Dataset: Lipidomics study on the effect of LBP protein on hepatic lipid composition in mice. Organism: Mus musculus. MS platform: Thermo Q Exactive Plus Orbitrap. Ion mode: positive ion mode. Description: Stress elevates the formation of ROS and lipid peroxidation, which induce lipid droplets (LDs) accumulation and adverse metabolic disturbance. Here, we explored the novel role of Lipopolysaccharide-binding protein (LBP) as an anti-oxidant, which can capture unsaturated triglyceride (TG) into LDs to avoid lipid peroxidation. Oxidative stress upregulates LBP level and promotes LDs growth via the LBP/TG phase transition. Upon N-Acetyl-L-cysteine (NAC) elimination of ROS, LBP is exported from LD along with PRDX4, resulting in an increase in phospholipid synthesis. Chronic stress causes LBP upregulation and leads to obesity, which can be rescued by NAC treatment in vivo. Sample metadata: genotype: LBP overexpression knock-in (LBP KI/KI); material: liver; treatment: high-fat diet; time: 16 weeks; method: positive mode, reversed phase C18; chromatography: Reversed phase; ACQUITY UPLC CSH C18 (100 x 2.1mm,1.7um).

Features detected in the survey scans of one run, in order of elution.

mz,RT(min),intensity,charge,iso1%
758.5734,0.02,1.4e6,1,47
782.5734,0.02,1.1e6,1,53
806.5736,0.02,1.0e6,1,54
760.5880,0.02,9.3e5,1,45
786.6045,0.02,5.2e5,1,47
810.6047,0.02,4.4e5,-,-
235.2068,0.03,1.9e5,-,-
220.9357,0.03,3.7e5,-,-
267.2330,0.11,1.0e5,-,-
806.5739,0.25,3.4e5,-,-
759.5766,0.25,2.2e5,-,-
783.5767,0.25,1.8e5,-,-
758.5736,0.37,8.7e5,1,47
760.5883,0.37,6.8e5,1,46
782.5734,0.37,6.4e5,1,49
806.5739,0.37,6.1e5,1,46
786.6044,0.37,4.5e5,1,54
810.6052,0.37,4.3e5,1,43
784.5883,0.37,3.1e5,-,-
782.5730,0.66,2.8e5,-,-
806.5737,0.66,2.6e5,1,68
228.1062,0.73,1.7e5,-,-
242.1219,0.80,7.8e4,-,-
758.5733,0.87,4.5e5,-,-
786.6042,0.87,1.7e5,-,-
928.8357,0.87,1.5e5,-,-
239.2259,0.89,1.7e6,-,-
869.2784,0.89,8.6e5,-,-
630.1943,0.89,6.2e5,-,-
689.2148,0.89,4.6e5,-,-
364.1229,0.91,1.7e6,-,-
362.0874,0.91,1.4e6,-,-
431.1427,0.91,1.1e6,-,-
795.2427,0.91,9.7e5,-,-
450.1293,0.91,8.9e5,-,-
512.1044,0.91,8.4e5,-,-
406.1338,0.91,7.9e5,-,-
247.0588,0.91,6.9e5,-,-
313.1265,0.91,6.5e5,-,-
430.1587,0.91,6.3e5,-,-
586.1979,0.91,6.0e5,-,-
652.1766,0.91,5.6e5,-,-
370.2101,0.91,5.4e5,-,-
613.2853,0.91,5.1e5,-,-
684.2587,0.91,4.6e5,-,-
505.1784,0.91,4.1e5,-,-
427.1411,0.91,3.9e5,-,-
674.1580,0.91,3.6e5,-,-
274.2752,0.91,3.4e5,-,-
432.1731,0.91,3.4e5,-,-
210.0805,0.91,2.2e5,-,-
342.1407,0.93,1.8e6,1,21
332.0976,0.93,1.7e6,-,-
417.2475,0.93,1.7e6,-,-
468.1403,0.93,1.5e6,-,-
380.0970,0.93,1.3e6,-,-
453.1247,0.93,1.0e6,-,-
649.1625,0.93,1.0e6,1,33
277.0905,0.93,9.2e5,-,-
384.1527,0.93,8.8e5,-,-
487.1678,0.93,7.8e5,-,-
523.0501,0.93,7.7e5,-,-
251.0376,0.93,7.1e5,-,-
262.1294,0.93,6.9e5,-,-
422.1075,0.93,6.9e5,-,-
723.1991,0.93,6.4e5,-,-
398.0347,0.93,5.4e5,-,-
351.0700,0.93,5.1e5,-,-
257.0546,0.93,4.8e5,-,-
593.1561,0.93,4.7e5,-,-
223.1186,0.93,4.4e5,-,-
740.1520,0.93,4.4e5,-,-
335.0958,0.93,4.4e5,-,-
690.1315,0.93,4.3e5,-,-
331.1122,0.93,4.2e5,-,-
240.0965,0.93,3.6e5,-,-
306.0823,0.93,3.3e5,-,-
420.0169,0.93,3.2e5,-,-
350.0862,0.93,3.1e5,-,-
280.1402,0.93,2.7e5,-,-
210.1345,0.94,2.3e6,-,-
443.0841,0.94,2.2e6,-,-
227.0438,0.94,2.2e6,-,-
288.1452,0.94,2.0e6,-,-
242.1008,0.94,1.8e6,-,-
501.1462,0.94,1.7e6,1,25
298.0979,0.94,1.7e6,-,-
233.0642,0.94,1.6e6,-,-
306.1561,0.94,1.5e6,-,-
322.0560,0.94,1.5e6,-,-
261.1454,0.94,1.4e6,-,-
276.1453,0.94,1.2e6,-,-
263.1110,0.94,1.1e6,-,-
263.0747,0.94,1.0e6,-,-
235.0798,0.94,9.9e5,-,-
512.1615,0.94,9.4e5,-,-
332.1714,0.94,8.2e5,-,-
266.0759,0.94,6.6e5,-,-
262.0921,0.94,6.4e5,-,-
229.1557,0.94,6.3e5,-,-
400.1592,0.94,5.8e5,-,-
539.0240,0.94,5.2e5,-,-
300.1458,0.94,5.0e5,-,-
285.0841,0.94,5.0e5,-,-
668.1494,0.94,4.9e5,-,-
266.0436,0.94,4.4e5,-,-
284.1008,0.94,4.3e5,-,-
347.0864,0.94,4.3e5,-,-
294.1556,0.94,4.3e5,-,-
270.0653,0.94,4.0e5,-,-
316.9837,0.94,4.0e5,-,-
265.0241,0.94,3.8e5,-,-
288.0759,0.94,3.8e5,-,-
245.0761,0.94,3.7e5,-,-
388.2555,0.94,3.6e5,-,-
290.1609,0.94,3.5e5,-,-
476.3085,0.94,3.4e5,-,-
504.1942,0.94,3.2e5,-,-
675.0765,0.94,3.0e5,-,-
246.1711,0.94,2.9e5,-,-
361.1021,0.94,2.8e5,-,-
653.0928,0.94,2.8e5,-,-
324.1301,0.94,2.4e5,-,-
255.0984,0.94,2.3e5,-,-
260.1499,0.94,2.2e5,-,-
202.0694,0.94,2.1e5,-,-
205.0692,0.96,2.4e6,-,-
408.1505,0.96,2.0e6,-,-
528.0785,0.96,1.7e6,1,18
248.1503,0.96,1.6e6,-,-
218.1397,0.96,1.3e6,-,-
480.2801,0.96,1.3e6,1,39
516.3008,0.96,1.2e6,1,41
498.2906,0.96,1.2e6,1,37
262.1659,0.96,1.2e6,-,-
289.0342,0.96,9.5e5,-,-
210.1110,0.96,8.8e5,-,-
302.1609,0.96,8.7e5,-,-
282.1204,0.96,8.7e5,-,-
490.1225,0.96,8.6e5,-,-
304.1766,0.96,8.3e5,-,-
253.0554,0.96,8.2e5,-,-
435.9908,0.96,8.2e5,-,-
204.1240,0.96,7.5e5,-,-
274.0908,0.96,7.4e5,-,-
249.0383,0.96,6.6e5,-,-
544.0521,0.96,6.3e5,-,-
220.1190,0.96,6.3e5,-,-
310.1770,0.96,6.0e5,-,-
314.1608,0.96,5.4e5,-,-
273.0603,0.96,5.4e5,-,-
204.0876,0.96,5.1e5,-,-
473.9468,0.96,4.9e5,-,-
287.0399,0.96,4.8e5,-,-
432.2819,0.96,4.8e5,-,-
457.9729,0.96,4.7e5,-,-
288.1066,0.96,4.5e5,-,-
380.1188,0.96,4.3e5,-,-
279.0853,0.96,4.3e5,-,-
279.0488,0.96,4.1e5,-,-
316.1768,0.96,3.7e5,-,-
439.0396,0.96,3.4e5,-,-
229.1446,0.96,3.4e5,-,-
479.9552,0.96,3.3e5,-,-
246.1823,0.96,3.3e5,-,-
520.3352,0.96,3.2e5,-,-
302.0648,0.96,3.1e5,-,-
497.2375,0.96,3.1e5,-,-
453.3454,0.96,3.0e5,-,-
232.1554,0.96,2.8e5,-,-
511.9032,0.96,2.6e5,-,-
240.0547,0.96,2.6e5,-,-
454.0425,0.96,2.3e5,-,-
283.1914,0.96,2.2e5,-,-
245.1371,0.98,1.6e6,-,-
348.9315,0.98,1.4e6,-,-
221.0196,0.98,1.3e6,-,-
278.0661,0.98,1.1e6,-,-
554.2572,0.98,9.6e5,-,-
332.9574,0.98,9.0e5,-,-
231.1214,0.98,7.2e5,-,-
462.2691,0.98,6.8e5,1,31
538.2832,0.98,6.7e5,-,-
296.1954,0.98,6.2e5,-,-
641.3159,0.98,5.9e5,-,-
495.9290,0.98,5.1e5,-,-
261.0497,0.98,5.0e5,-,-
409.1852,0.98,4.4e5,-,-
453.2112,0.98,4.2e5,-,-
564.3611,0.98,3.6e5,-,-
541.2637,0.98,2.9e5,-,-
304.0805,0.98,2.5e5,-,-
443.0645,1.01,2.2e6,-,-
459.0384,1.01,2.2e6,-,-
201.9345,1.01,2.0e6,-,-
259.1527,1.01,1.6e6,-,-
282.0497,1.01,1.4e6,-,-
232.1166,1.01,1.4e6,-,-
273.1221,1.01,1.3e6,-,-
261.1109,1.01,1.1e6,-,-
223.1550,1.01,1.0e6,-,-
364.9056,1.01,9.5e5,-,-
312.1694,1.01,9.4e5,-,-
221.1869,1.01,9.4e5,-,-
464.2851,1.01,7.8e5,-,-
247.0953,1.01,7.8e5,-,-
209.1393,1.01,6.6e5,-,-
210.0899,1.01,5.1e5,-,-
290.0647,1.01,4.8e5,-,-
319.1529,1.01,4.8e5,-,-
482.2961,1.01,4.7e5,-,-
449.0684,1.01,4.4e5,-,-
320.0754,1.01,4.2e5,-,-
281.1969,1.01,4.0e5,-,-
517.3330,1.01,3.2e5,-,-
249.1861,1.01,3.0e5,-,-
270.1227,1.01,2.7e5,-,-
377.1949,1.01,2.3e5,-,-
365.1581,1.01,2.0e5,-,-
237.1707,1.03,1.4e6,-,-
275.1267,1.03,1.3e6,-,-
251.1864,1.03,1.1e6,-,-
321.0594,1.03,1.1e6,-,-
212.9585,1.03,9.0e5,-,-
236.9934,1.03,7.8e5,-,-
270.1475,1.03,6.4e5,-,-
323.0902,1.03,6.3e5,-,-
326.1851,1.03,5.7e5,-,-
295.2131,1.03,4.1e5,-,-
500.3060,1.03,4.0e5,-,-
329.0271,1.03,3.8e5,-,-
203.9325,1.03,3.6e5,-,-
228.9535,1.03,3.4e5,-,-
348.0807,1.03,3.3e5,-,-
366.9031,1.03,3.0e5,-,-
461.0361,1.03,2.8e5,-,-
392.1070,1.03,2.8e5,-,-
340.2010,1.03,2.2e5,-,-
368.2323,1.05,1.1e6,1,17
273.1683,1.05,1.0e6,-,-
408.0812,1.05,8.3e5,-,-
364.0545,1.05,8.2e5,1,18
218.2124,1.05,6.2e5,-,-
222.9892,1.05,5.6e5,-,-
437.2791,1.05,4.2e5,-,-
309.2279,1.05,3.7e5,-,-
553.1707,1.05,2.5e5,-,-
241.1071,1.05,2.4e5,-,-
352.2584,1.05,2.2e5,-,-
262.2386,1.05,2.2e5,-,-
208.0145,1.05,1.9e5,-,-
370.2814,1.05,1.8e5,-,-
298.1785,1.05,1.7e5,-,-
309.0516,1.05,1.5e5,-,-
381.9361,1.05,1.4e5,-,-
630.2834,1.05,1.4e5,-,-
944.7222,1.05,1.3e5,-,-
316.2127,1.05,1.2e5,-,-
270.2171,1.05,1.2e5,-,-
493.0947,1.05,1.1e5,-,-
397.9102,1.05,1.1e5,-,-
289.1418,1.07,8.8e5,-,-
226.1810,1.07,6.6e5,-,-
282.1476,1.07,5.7e5,-,-
333.1679,1.07,4.2e5,-,-
241.9989,1.07,4.1e5,-,-
424.0551,1.07,3.2e5,-,-
465.0426,1.07,2.9e5,-,-
227.2127,1.07,2.5e5,-,-
266.1736,1.07,2.4e5,-,-
238.1212,1.07,2.3e5,-,-
252.1370,1.07,2.3e5,-,-
391.2103,1.07,1.9e5,-,-
337.9098,1.07,1.9e5,-,-
285.8961,1.07,1.8e5,-,-
301.1420,1.07,1.8e5,-,-
204.1352,1.07,1.7e5,-,-
287.1841,1.07,1.4e5,-,-
329.9223,1.07,1.2e5,-,-
258.9002,1.07,1.1e5,-,-
241.1809,1.07,9.9e4,-,-
321.1323,1.07,9.2e4,-,-
303.1576,1.09,6.5e5,-,-
250.1787,1.09,4.9e5,-,-
265.2018,1.09,4.8e5,-,-
380.0288,1.09,3.9e5,-,-
347.1843,1.09,3.8e5,-,-
409.1636,1.09,3.6e5,-,-
244.1918,1.09,3.1e5,-,-
429.2421,1.09,2.3e5,-,-
405.2264,1.09,2.2e5,-,-
277.2020,1.09,2.1e5,-,-
282.2283,1.09,2.0e5,-,-
542.2172,1.09,2.0e5,-,-
353.8837,1.09,1.8e5,-,-
331.2101,1.09,1.8e5,-,-
284.1630,1.09,1.3e5,-,-
404.2081,1.11,2.4e6,1,24
266.1526,1.11,2.2e6,1,15
806.5723,1.11,1.1e6,-,-
844.5284,1.11,9.3e5,1,58
820.5282,1.11,8.4e5,-,-
246.2438,1.11,5.6e5,-,-
799.5474,1.11,3.5e5,-,-
848.5590,1.11,3.5e5,-,-
822.5406,1.11,3.3e5,-,-
824.5586,1.11,3.2e5,1,76
787.6069,1.11,2.6e5,-,-
315.1574,1.11,2.6e5,-,-
274.8741,1.11,2.1e5,-,-
346.9530,1.11,1.8e5,-,-
299.1841,1.11,1.7e5,-,-
628.5543,1.11,9.6e4,-,-
228.1967,1.14,1.5e6,1,17
326.2102,1.14,1.4e6,1,17
267.1235,1.14,2.6e5,-,-
302.9266,1.14,2.4e5,-,-
574.2930,1.14,1.9e5,-,-
286.9526,1.14,1.1e5,-,-
320.8987,1.14,8.5e4,-,-
376.2606,1.16,2.2e6,1,22
895.7187,1.16,2.0e6,-,-
869.7030,1.16,6.9e5,1,60
414.2167,1.16,5.6e5,-,-
479.3611,1.16,4.6e5,1,30
924.7540,1.16,4.2e5,1,76
474.2871,1.16,3.5e5,1,28
922.7378,1.16,3.3e5,-,-
279.2178,1.16,3.3e5,-,-
900.7455,1.16,2.3e5,-,-
340.2706,1.16,2.2e5,-,-
211.1701,1.16,1.9e5,-,-
296.2438,1.16,1.9e5,-,-
789.4698,1.16,1.8e5,-,-
917.7026,1.16,1.8e5,1,53
421.3186,1.16,1.7e5,-,-
436.3186,1.16,1.6e5,-,-
431.2190,1.16,1.4e5,-,-
310.2371,1.16,1.4e5,-,-
946.7372,1.16,1.4e5,-,-
449.3503,1.16,1.4e5,-,-
398.3129,1.16,1.2e5,-,-
334.8745,1.16,1.2e5,-,-
239.1651,1.16,9.0e4,-,-
295.1916,1.16,8.1e4,-,-
463.3659,1.18,1.6e6,1,32
317.1734,1.18,4.5e5,-,-
488.3026,1.18,3.5e5,1,30
350.2102,1.18,3.4e5,-,-
329.1735,1.18,2.7e5,-,-
437.1951,1.18,2.4e5,-,-
947.7467,1.18,1.7e5,-,-
664.4683,1.18,1.4e5,-,-
375.2157,1.18,1.3e5,-,-
493.3421,1.18,1.2e5,-,-
839.3441,1.18,1.1e5,-,-
254.2124,1.18,1.1e5,-,-
224.9872,1.18,1.0e5,-,-
253.1809,1.18,1.0e5,-,-
225.1858,1.18,1.0e5,-,-
230.1761,1.18,7.6e4,-,-
281.1394,1.21,3.5e5,-,-
318.9006,1.21,3.1e5,-,-
518.3135,1.21,2.7e5,1,41
598.2938,1.21,2.0e5,1,39
310.2597,1.21,1.7e5,-,-
278.2208,1.21,1.6e5,-,-
223.1701,1.21,1.4e5,-,-
536.3368,1.21,1.4e5,-,-
293.2332,1.21,1.2e5,-,-
767.6626,1.21,1.2e5,-,-
622.2938,1.21,1.1e5,-,-
554.8123,1.21,9.6e4,-,-
430.2458,1.21,9.4e4,-,-
362.3277,1.23,1.8e6,1,24
502.3184,1.23,8.2e5,1,31
516.3343,1.23,5.6e5,-,-
570.2487,1.23,3.0e5,1,34
352.2259,1.23,2.3e5,-,-
263.0826,1.23,1.9e5,-,-
290.8481,1.23,1.8e5,-,-
560.3374,1.23,1.8e5,-,-
867.3754,1.23,1.7e5,1,69
406.3544,1.23,1.6e5,-,-
583.2579,1.23,1.4e5,-,-
438.1988,1.23,1.3e5,-,-
354.2862,1.23,1.1e5,-,-
874.7385,1.23,9.9e4,-,-
212.8432,1.23,9.8e4,-,-
312.2542,1.23,9.2e4,-,-
459.2510,1.25,3.2e5,1,38
331.1893,1.25,2.8e5,-,-
294.1842,1.25,2.0e5,-,-
444.3106,1.25,1.7e5,-,-
426.3230,1.25,1.2e5,-,-
268.1999,1.25,9.4e4,-,-
329.2700,1.25,8.3e4,-,-
207.1754,1.25,7.4e4,-,-
356.2573,1.27,5.9e5,1,26
400.2840,1.27,4.9e5,1,29
